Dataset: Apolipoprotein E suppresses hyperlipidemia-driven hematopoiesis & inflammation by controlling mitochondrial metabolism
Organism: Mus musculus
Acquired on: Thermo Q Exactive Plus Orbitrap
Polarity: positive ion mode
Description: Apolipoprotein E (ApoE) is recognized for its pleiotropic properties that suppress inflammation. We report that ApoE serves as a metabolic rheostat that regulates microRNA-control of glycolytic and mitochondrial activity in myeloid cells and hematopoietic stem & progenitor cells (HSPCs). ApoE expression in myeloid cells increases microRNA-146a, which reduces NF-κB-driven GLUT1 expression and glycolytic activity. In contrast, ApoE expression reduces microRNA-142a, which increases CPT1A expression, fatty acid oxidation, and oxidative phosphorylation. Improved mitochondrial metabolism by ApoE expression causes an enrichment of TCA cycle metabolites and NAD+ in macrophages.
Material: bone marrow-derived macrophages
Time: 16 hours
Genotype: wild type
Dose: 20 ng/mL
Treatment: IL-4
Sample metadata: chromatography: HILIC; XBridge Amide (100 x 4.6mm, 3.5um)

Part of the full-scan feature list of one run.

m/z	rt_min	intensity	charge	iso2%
183.1622	0.09	4.7e5	-	-
210.1811	0.09	1.9e5	-	-
185.1647	0.12	5.1e5	-	-
115.1230	0.12	4.8e5	-	-
169.1698	0.12	1.2e5	-	-
171.1855	0.12	9.9e4	-	-
183.1491	0.12	7.3e4	-	-
238.2276	0.15	9.8e5	-	-
74.0990	0.15	1.5e5	-	-
101.0709	0.36	1.2e6	-	-
101.0710	1.13	1.1e6	-	-
83.0628	1.16	2.1e5	-	-
83.0577	1.51	1.2e5	-	-
127.0727	1.62	9.3e4	-	-
210.0526	2.08	1.5e5	-	-
274.2740	2.08	1.1e5	-	-
90.0550	2.20	1.3e6	-	-
194.0786	2.20	8.3e4	-	-
79.0291	2.29	6.0e5	-	-
331.0607	2.29	1.7e5	-	-
267.0061	2.29	1.4e5	-	-
282.9799	2.29	8.2e4	-	-
315.0867	2.29	7.3e4	-	-
202.9692	2.35	6.4e5	-	-
218.9432	2.35	6.2e5	-	-
186.9953	2.35	3.4e5	-	-
300.9461	2.35	1.1e5	-	-
284.9720	2.35	1.0e5	-	-
220.9413	2.35	9.4e4	-	-
230.2478	2.35	9.3e4	-	-
281.0897	2.37	4.8e5	1	7
146.0188	2.37	4.7e5	-	-
234.9170	2.37	1.8e5	-	-
365.1566	2.37	1.4e5	1	-
409.1832	2.37	1.3e5	-	-
344.2276	2.37	1.1e5	-	-
388.2539	2.37	1.1e5	-	-
453.2093	2.37	1.0e5	-	-
294.9291	2.37	9.8e4	-	-
349.1830	2.37	9.5e4	-	-
